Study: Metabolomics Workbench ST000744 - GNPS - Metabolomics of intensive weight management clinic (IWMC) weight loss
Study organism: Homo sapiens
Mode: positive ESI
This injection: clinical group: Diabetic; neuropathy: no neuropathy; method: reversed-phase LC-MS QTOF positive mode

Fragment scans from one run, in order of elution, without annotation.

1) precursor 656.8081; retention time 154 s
639.309:100 637.304:71 583.245:37 656.807:24 581.241:21 640.314:18 654.329:12 527.182:8 582.246:8 525.179:6

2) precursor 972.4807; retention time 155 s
637.303:100 654.330:38 972.479:30 581.240:15 638.307:12 655.328:4 525.175:2

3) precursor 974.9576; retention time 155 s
637.304:100 974.954:89 659.285:75 654.327:22 581.241:15 638.308:13 660.286:7 966.448:5 639.309:5 582.249:3

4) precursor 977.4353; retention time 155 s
977.431:100 659.285:98 660.288:10 639.305:2

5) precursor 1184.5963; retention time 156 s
531.273:100 1184.594:51 548.299:15 637.298:6 397.200:5 411.180:3 654.330:2 119.086:2

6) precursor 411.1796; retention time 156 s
411.183:100 133.065:64 310.217:38 393.361:31 394.352:26 310.188:18 196.124:17 197.137:15 105.073:11 195.118:10

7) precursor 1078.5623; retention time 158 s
531.271:100 1078.556:65 548.297:11 397.202:6 411.183:4 119.086:3

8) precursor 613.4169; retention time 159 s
613.420:100 578.483:94 596.494:66 560.474:33 279.232:21 280.234:21 406.374:16 436.349:12 297.244:9 316.258:8

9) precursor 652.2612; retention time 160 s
635.285:100 637.312:6 635.399:4 579.221:4 184.070:3 321.208:2 592.337:2 652.252:2

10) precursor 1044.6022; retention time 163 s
637.304:100 654.331:47 1044.608:33 581.239:9 391.284:7

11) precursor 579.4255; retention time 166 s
301.140:100 579.430:37 561.485:21 570.914:7 543.476:6

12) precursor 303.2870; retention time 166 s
220.975:100 286.190:76 107.071:70 88.113:63 173.010:59 59.064:56 285.162:38

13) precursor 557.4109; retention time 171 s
540.256:100 159.080:9 484.195:5 160.081:4 539.444:4 548.903:3 175.014:3 521.433:3

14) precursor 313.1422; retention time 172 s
149.022:100 91.056:63 313.145:45 205.086:25 296.202:8 296.244:7 296.176:6 121.030:6 170.120:4 229.158:3

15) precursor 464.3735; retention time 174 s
464.379:100 74.099:56 447.341:15 429.357:8 149.026:6 429.333:5 309.211:4 391.284:3 135.083:3 447.260:2

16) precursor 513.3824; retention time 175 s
504.871:100 496.371:31 133.087:25 496.399:20 453.176:19 457.175:17 59.064:17 240.234:15 327.206:12 496.244:12

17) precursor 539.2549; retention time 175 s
539.257:100 522.422:38 159.080:25 483.196:14 504.408:12 175.016:8 231.078:5 224.173:4 107.050:3 131.082:3

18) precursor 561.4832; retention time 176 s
561.485:100 543.478:7 525.468:2 449.357:2 543.427:1 391.358:1 405.361:1 559.688:1 283.231:1 319.228:1

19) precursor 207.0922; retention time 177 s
191.006:100 189.157:39 151.026:27 192.098:22 147.118:21 146.915:15 146.061:15 81.067:15 150.028:11 149.136:11

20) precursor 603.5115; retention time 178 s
603.505:100 323.276:15 435.169:9 59.062:3 545.271:3 229.002:2 585.491:2 543.372:2 325.267:1 545.293:1

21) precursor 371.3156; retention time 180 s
371.310:100 88.114:41 129.055:37 59.064:33 241.182:25 111.044:22 354.357:18 267.010:17 147.064:16 259.187:13

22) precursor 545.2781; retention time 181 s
435.168:100 545.278:50 229.001:25 183.041:10 379.103:8 165.031:3 321.237:2

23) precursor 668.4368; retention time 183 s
668.435:100 59.063:8 633.530:6 651.327:5 651.505:2 651.537:2 564.290:2 630.409:1 615.421:1 88.115:1

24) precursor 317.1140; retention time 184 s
317.116:100 281.250:22 299.257:15 263.235:14 282.249:10 155.140:5 245.228:5 123.114:5 256.958:5 83.091:5

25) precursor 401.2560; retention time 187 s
323.225:100 401.251:79 366.328:21 365.346:21 383.346:17 81.068:16 324.230:16 383.264:13 383.284:13 341.083:12

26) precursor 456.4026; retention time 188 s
456.404:100 415.269:30 421.371:23 403.353:7 439.374:6 396.267:5 375.357:5 414.270:4 393.367:4 393.390:2

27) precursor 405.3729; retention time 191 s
323.226:100 405.373:71 364.244:12 341.233:7 345.220:7 345.291:4 253.250:2 307.266:2

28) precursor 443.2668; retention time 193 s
323.226:100 383.246:31 309.209:27 341.236:5 324.231:3

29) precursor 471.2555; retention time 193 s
471.253:100 413.264:21 328.292:13 436.388:6 418.378:5 454.395:3 454.295:3 327.288:2 390.393:2 301.139:1

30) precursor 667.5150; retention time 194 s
667.517:100 607.497:27 323.226:25 309.210:13 383.250:6 341.243:2 607.415:1 301.139:1 327.217:1 329.245:1
